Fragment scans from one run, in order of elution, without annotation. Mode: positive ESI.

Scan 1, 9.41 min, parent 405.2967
- S (>50%): 405.2958
- W (<15%): 91.9524, 172.8607, 186.0500, 147.1156, 279.2170, 116.9842, 309.1795, 195.1201, 361.2707, 365.2410, 119.0876, 191.0145, 336.1309, 276.9729, 323.2288, 295.1964, 367.1619

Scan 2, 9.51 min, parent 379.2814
- S (>50%): 379.2795
- M (15-50%): 377.2645, 107.0819, 289.0881, 182.9951, 337.2074
- W (<15%): 332.1433, 189.1594, 237.0674, 336.1689, 103.0433, 213.0412, 135.1139, 165.0271, 110.0742, 185.1376, 239.1223, 98.0606

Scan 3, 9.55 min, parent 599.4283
- S (>50%): 337.2013
- M (15-50%): 319.1909, 338.2052
- W (<15%): 320.1950, 355.2106, 341.1908, 339.2104, 319.2446

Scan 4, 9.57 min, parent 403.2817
- S (>50%): 403.2812
- W (<15%): 337.2032, 343.2580, 319.1877, 209.1565, 338.2127, 149.0217, 138.9506, 401.2648, 223.0610, 265.8719, 348.1199, 257.1890, 97.1012, 202.0851, 287.2352, 191.1134, 382.7962

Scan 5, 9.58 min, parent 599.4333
- S (>50%): 337.2039, 319.1924
- M (15-50%): 338.2063, 320.1934
- W (<15%): 355.2170, 321.1957, 321.2306, 319.2385, 563.3675, 323.1799, 341.1891, 271.2794, 331.1820, 599.4263, 336.0506, 137.1081, 319.2613, 356.2992

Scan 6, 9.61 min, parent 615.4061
- S (>50%): 335.1657
- M (15-50%): 336.1669, 334.1635
- W (<15%): 333.1530, 337.1668, 353.1753, 613.4429, 339.1643, 255.0628, 225.0467, 337.1973, 278.0959, 199.0253, 335.2372, 331.1371, 338.1665, 237.0553, 185.0065

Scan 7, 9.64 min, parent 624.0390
- S (>50%): 622.0354
- W (<15%): 540.0108, 477.9940, 558.0199

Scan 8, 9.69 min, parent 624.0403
- S (>50%): 622.0380
- W (<15%): 540.0125, 477.9957, 558.0238, 393.9756, 475.9996

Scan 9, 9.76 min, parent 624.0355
- S (>50%): 622.0305
- W (<15%): 540.0067, 477.9893, 393.9725, 558.0195, 475.9930

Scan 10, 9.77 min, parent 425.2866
- S (>50%): 425.2867
- M (15-50%): 175.1476, 355.2113, 133.0977, 201.1650
- W (<15%): 381.2549, 243.2128, 95.0858, 199.9832, 161.1328, 338.1976, 121.1009, 177.1655, 301.1385, 159.1181, 258.0263, 285.0908, 150.1356

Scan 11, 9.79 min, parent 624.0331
- S (>50%): 622.0280
- W (<15%): 540.0046, 558.0157, 477.9868, 393.9687, 475.9914, 455.9863, 624.0329

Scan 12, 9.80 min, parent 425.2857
- S (>50%): 425.2863
- M (15-50%): 355.1905
- W (<15%): 175.1447, 172.9938, 161.1318, 200.1462, 276.2881, 193.1686, 253.2010, 166.0811, 109.1022, 137.0986, 281.2263, 215.1818, 147.1162, 241.1948, 107.0831, 173.0879

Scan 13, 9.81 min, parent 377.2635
- S (>50%): 377.2632
- M (15-50%): 113.0576, 121.0997
- W (<15%): 203.0205, 283.0550, 338.2279, 101.9419, 303.2613, 151.0516, 181.0162, 354.1764, 111.8807, 335.1658, 167.0374, 273.0554, 253.0515, 131.9867, 123.1161

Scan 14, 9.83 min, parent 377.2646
- S (>50%): 377.2639
- M (15-50%): 113.0607, 295.2585
- W (<15%): 319.1891, 335.1568, 353.1772, 268.8026, 219.1882, 121.1021, 147.0478, 133.0968, 135.1133, 197.0442, 255.0638, 117.0714, 189.0137, 95.0453, 189.0410

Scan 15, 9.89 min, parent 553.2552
- S (>50%): 553.2545
- W (<15%): 173.0803, 119.0841, 105.0708, 261.1072, 419.1808, 431.2339, 200.1344, 265.2693, 296.1226, 179.0168, 137.1313, 174.1148, 186.0906, 197.0531, 137.0894, 219.1683, 437.3439

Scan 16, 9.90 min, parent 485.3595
- S (>50%): 485.3577
- M (15-50%): 150.9717
- W (<15%): 377.2550, 364.3184, 105.0749, 314.8816, 151.1085, 219.1742, 223.2243, 130.0874, 401.2491, 164.0358, 284.2381, 178.9663, 242.8433, 229.2155, 375.9319, 139.9882

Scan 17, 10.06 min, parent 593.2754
- S (>50%): 593.2734
- M (15-50%): 533.2526
- W (<15%): 565.2795, 534.2570, 561.2612, 505.2297, 591.2713, 433.2457, 535.2569, 333.2003, 447.2130, 520.2373, 460.2257, 519.2299, 431.1519, 461.2283, 564.2322, 251.3043

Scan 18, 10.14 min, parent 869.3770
- S (>50%): 869.3767
- M (15-50%): 191.0339, 455.1870, 279.0777
- W (<15%): 291.2143, 124.0759, 781.3257, 437.1708, 413.1259, 310.1626, 809.3446, 165.0941, 378.0820, 367.1395, 339.2652, 169.0542, 181.0840, 307.1125

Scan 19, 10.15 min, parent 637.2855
- S (>50%): 581.2239, 337.0149, 582.2271, 525.1635
- M (15-50%): 637.2848, 393.0768, 338.0140, 147.1099, 469.1034, 394.0803, 526.1601, 403.2737, 335.2471, 327.2139
- W (<15%): 442.9703, 383.3693, 330.1356, 580.2873

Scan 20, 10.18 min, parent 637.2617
- S (>50%): 581.2031, 393.0577
- M (15-50%): 337.0005, 525.1436, 582.2076, 637.2610
- W (<15%): 469.0829, 526.1478, 147.1063, 239.0303, 583.2067, 338.0033, 394.0618, 133.0948, 413.0258

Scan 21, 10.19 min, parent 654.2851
- S (>50%): 581.2028, 637.2613
- M (15-50%): 525.1431, 638.2656, 582.2080, 393.0600, 583.2112, 337.0002
- W (<15%): 636.5483, 330.1697, 394.0518, 526.1439, 469.0849, 327.2063, 334.1581, 584.2172, 285.1751, 233.2019

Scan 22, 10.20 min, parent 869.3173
- S (>50%): 869.3177
- W (<15%): 307.0929, 465.1734, 219.0454, 659.2430, 455.1642, 378.1301, 781.2738, 427.1276, 197.0686, 483.1930, 188.0956, 809.2968, 486.3362, 401.9834, 514.3200, 144.0697, 377.1349

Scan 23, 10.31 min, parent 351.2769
- S (>50%): 351.2783
- W (<15%): 153.0137, 133.1096, 115.9748, 258.8492, 304.1550, 161.9858, 229.0648, 230.1352, 229.0257, 179.0066, 295.1882, 248.2374, 251.0703, 264.2562, 127.9570, 170.9890, 243.0597

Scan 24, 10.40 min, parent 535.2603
- S (>50%): 535.2607
- W (<15%): 447.2090, 507.2633, 509.2820, 508.2657, 463.2405, 435.2454, 449.2216, 461.2305, 437.2577, 462.2270, 434.2371, 436.2547, 506.2198, 435.2041, 464.2469, 406.2039, 108.9306

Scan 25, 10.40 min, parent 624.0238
- S (>50%): 622.0198
- W (<15%): 539.9973, 558.0063, 477.9804, 393.9638, 475.9851

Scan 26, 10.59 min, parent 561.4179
- S (>50%): 561.4182, 265.2540
- M (15-50%): 311.2227, 337.2404, 139.1113, 339.2513, 340.2512, 559.4083
- W (<15%): 135.1172, 149.1310, 529.5027, 163.1533, 123.1171, 177.1665, 247.2443, 203.0042, 309.2005, 178.1638

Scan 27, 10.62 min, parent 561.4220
- S (>50%): 561.4229
- M (15-50%): 135.1198, 281.1756, 247.2477, 265.2566, 559.4048, 337.2409, 311.2279, 309.2151
- W (<15%): 283.1887, 121.1055, 125.1000, 139.1132, 227.2026, 279.1632, 137.1372, 529.5128, 263.0814

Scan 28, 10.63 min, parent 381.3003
- S (>50%): 189.0071, 170.9967, 185.0109, 131.0015, 174.9915, 153.0201
- M (15-50%): 199.0018, 199.0267, 191.0001, 381.2993, 167.0368, 152.9959, 213.0421, 142.9996, 181.0523, 203.0240, 187.0074, 157.0158

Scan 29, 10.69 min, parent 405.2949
- S (>50%): 405.2942, 360.3188
- M (15-50%): 361.3217
- W (<15%): 237.1547, 155.0204, 403.2368, 149.0235, 403.3937, 333.9536, 204.1409, 133.0999, 203.1877, 361.0801, 240.0470, 283.1588, 241.1508, 123.9535, 104.9991

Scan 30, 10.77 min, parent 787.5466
- S (>50%): 787.5434
- M (15-50%): 405.2946, 406.3289
- W (<15%): 407.3344, 270.1022, 221.1180, 298.1718, 360.3265, 574.5931, 370.2117, 363.3102, 264.2714, 282.2879, 415.2659, 504.3165, 327.2295, 361.3200, 322.1684

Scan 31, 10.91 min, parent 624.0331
- S (>50%): 622.0292
- W (<15%): 540.0054, 477.9875, 558.0165, 475.9917, 393.9696, 455.9862

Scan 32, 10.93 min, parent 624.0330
- S (>50%): 622.0295
- W (<15%): 540.0057, 477.9888, 558.0150, 393.9685

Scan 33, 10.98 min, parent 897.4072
- S (>50%): 897.4069
- W (<15%): 465.2038, 267.1237, 197.0801, 219.0607, 437.1782, 837.3843, 307.1184, 455.1902, 109.0295, 395.1664, 220.0636, 625.6902, 162.0436, 387.8496, 445.2923, 280.0782, 279.0865

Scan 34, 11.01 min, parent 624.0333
- S (>50%): 622.0291
- W (<15%): 540.0056, 477.9886, 558.0157, 393.9707, 455.9862, 475.9918

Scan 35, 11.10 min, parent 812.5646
- S (>50%): 552.5344
- M (15-50%): 553.5335, 238.2486, 264.2677, 184.0739, 266.2819, 389.0089, 138.0571, 631.6205, 253.2743, 403.3944, 280.3109, 309.8440, 460.6682, 283.1569, 265.2808, 553.5912, 252.2664

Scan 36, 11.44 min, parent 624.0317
- S (>50%): 622.0289
- W (<15%): 540.0050, 558.0138, 477.9886, 393.9702, 455.9865, 475.9947

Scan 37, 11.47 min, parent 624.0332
- S (>50%): 622.0288
- W (<15%): 540.0047, 477.9882, 558.0138, 475.9935

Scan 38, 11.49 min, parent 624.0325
- S (>50%): 622.0288
- W (<15%): 540.0048, 477.9887, 558.0150, 455.9860, 393.9682, 475.9929

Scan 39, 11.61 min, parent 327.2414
- S (>50%): 327.2450
- M (15-50%): 285.2925, 256.2699, 103.0778, 139.1206
- W (<15%): 159.1458, 303.2987, 325.2303, 215.9349, 201.1904, 175.0072, 223.1209, 233.9107, 257.2753, 226.1299, 181.1675, 141.0734, 211.1104

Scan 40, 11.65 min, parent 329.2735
- S (>50%): 327.2609
- M (15-50%): 329.2704, 205.2111, 327.3719
- W (<15%): 169.0749, 95.0968, 181.1203, 304.3159, 171.1344, 311.0895, 124.0990, 122.1183, 215.1209, 237.1850, 264.2989, 200.8774, 109.1162, 243.1025

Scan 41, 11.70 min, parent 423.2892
- S (>50%): 173.0269, 175.0055, 171.0106, 185.0280, 189.0222, 159.0086, 131.0104, 167.0530
- M (15-50%): 359.2406, 199.0422, 213.0577, 203.0410, 140.0089, 185.0015, 341.2278, 169.0673, 153.0358, 187.0424

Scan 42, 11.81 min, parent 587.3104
- S (>50%): 299.1521, 301.1680
- M (15-50%): 300.1544
- W (<15%): 558.0377, 271.1538, 302.1733, 286.1407, 288.1579, 287.1444, 257.1376, 225.1005, 85.1049, 209.1401, 301.2260, 476.0131, 584.2999, 269.9510, 166.1068

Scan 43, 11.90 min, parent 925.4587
- S (>50%): 925.4583
- W (<15%): 267.1249, 197.0839, 483.2277, 837.4047, 465.2210, 307.1230, 395.1726, 301.1479, 467.2367, 377.1681, 466.2181, 838.4089, 219.0671, 315.1956, 379.1796, 461.0325, 198.0942

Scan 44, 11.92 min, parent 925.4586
- S (>50%): 925.4595
- W (<15%): 483.2290, 465.2174, 197.0844, 219.0659, 267.1279, 837.4084, 109.0311, 307.1208, 395.1767, 466.2162, 268.1342, 377.1666, 484.2291, 922.0498, 679.2982, 219.1203, 292.1271

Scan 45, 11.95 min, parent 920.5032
- S (>50%): 197.0855, 267.1298
- W (<15%): 268.1320, 443.2280, 465.2186, 204.0905, 395.1751, 109.0316, 164.9369, 336.2405, 444.2376, 465.3471, 109.0571, 198.0818, 454.3560, 837.3950, 127.0432, 414.0202

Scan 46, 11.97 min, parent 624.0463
- S (>50%): 622.0428
- W (<15%): 540.0178, 477.9998, 558.0289, 476.0032, 393.9784

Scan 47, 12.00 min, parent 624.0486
- S (>50%): 622.0441
- W (<15%): 540.0183, 478.0002, 558.0281, 393.9793, 476.0033

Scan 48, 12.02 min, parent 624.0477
- S (>50%): 622.0438
- W (<15%): 540.0172, 477.9989, 558.0282, 393.9784, 455.9983, 476.0038

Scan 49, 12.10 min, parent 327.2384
- S (>50%): 327.2391
- W (<15%): 153.1359, 325.2203, 286.2941, 188.1767, 223.9150, 285.2829, 95.0886, 103.0840, 180.0533, 233.1609, 97.1034, 107.0928, 131.0523, 164.0868, 217.8951, 175.1237, 191.1881

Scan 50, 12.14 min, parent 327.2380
- S (>50%): 327.2396
- W (<15%): 261.9010, 256.2707, 196.8695, 217.8851, 233.9072, 235.8974, 216.8945, 284.2993, 173.1876, 240.1017, 285.2854, 115.9662, 123.1227, 142.9930, 241.1840, 114.0120, 171.0440

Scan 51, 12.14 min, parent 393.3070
- S (>50%): 149.0273
- W (<15%): 150.0294, 313.1780, 393.3102, 156.9837, 184.9897, 170.9998, 126.9681, 167.0388, 326.1794, 327.2249, 124.9935, 143.0061, 169.0558, 189.0048, 111.8405, 391.2665, 132.9913

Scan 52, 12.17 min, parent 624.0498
- S (>50%): 622.0472
- W (<15%): 540.0211, 558.0320, 478.0031

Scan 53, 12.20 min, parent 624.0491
- S (>50%): 622.0464
- W (<15%): 540.0201, 558.0314, 478.0020, 455.9976, 393.9791, 624.0494

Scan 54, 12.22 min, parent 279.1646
- S (>50%): 149.0264
- M (15-50%): 201.0488
- W (<15%): 214.0266, 131.0901, 212.0163, 88.1240, 150.0310, 235.8808, 183.9881, 186.1332, 199.1283, 204.8888, 207.8901, 169.9756, 211.1291, 138.9658, 218.1362, 227.9740

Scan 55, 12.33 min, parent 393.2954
- S (>50%): 149.0225
- M (15-50%): 150.0298, 189.0082
- W (<15%): 170.9899, 254.9020, 171.0059, 182.0450, 151.0332, 391.2797, 97.8890, 179.0270, 131.9847, 349.2238, 393.2980, 177.0088, 345.3134, 327.2031, 352.1546

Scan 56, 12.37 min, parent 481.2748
- S (>50%): 481.2760
- W (<15%): 395.2213, 225.1881, 171.0645, 175.0022, 287.0622, 98.0983, 163.1154, 411.0650, 269.0468, 308.2594, 235.1177, 284.8337, 323.1949, 339.1789, 290.0064, 135.1138, 140.0629

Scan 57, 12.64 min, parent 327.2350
- S (>50%): 327.2356
- W (<15%): 325.2191, 186.2250, 215.8931, 220.8710, 230.8940, 238.8816, 284.2997, 257.0903, 119.0968, 291.9301, 233.9078, 181.0987, 256.2643, 287.1677, 241.1573, 113.1002, 250.1703

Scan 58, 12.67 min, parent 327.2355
- S (>50%): 327.2353
- W (<15%): 233.9031, 238.8809, 325.2177, 215.8885, 187.2213, 233.9365, 133.1049, 133.0705, 258.8974, 150.1702, 187.8752, 136.0240, 153.1665, 244.8944, 53.9633, 203.0657, 212.8801

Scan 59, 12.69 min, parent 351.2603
- S (>50%): 284.3005
- M (15-50%): 130.1211, 351.2594, 151.0426, 130.1619, 190.1754, 186.1889, 173.1670, 200.8559, 171.1197, 230.1399, 101.1005, 267.1688, 288.1988, 177.1684, 309.1999, 157.1046, 95.0886

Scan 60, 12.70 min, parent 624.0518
- S (>50%): 622.0486
- W (<15%): 540.0210, 478.0038, 558.0325

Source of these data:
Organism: Homo sapiens
MS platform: maXis
Preparation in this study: C18 reversed-phase LC-MS/MS, positive polarity, maXis instrument.
Run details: method: C18 LC-MS/MS, positive mode, maXis; material: stool; clinical group: inflammatory bowel disease
Title: IBD Biobank Stool Samples - C18-LC-MS/MS Positive Polarity
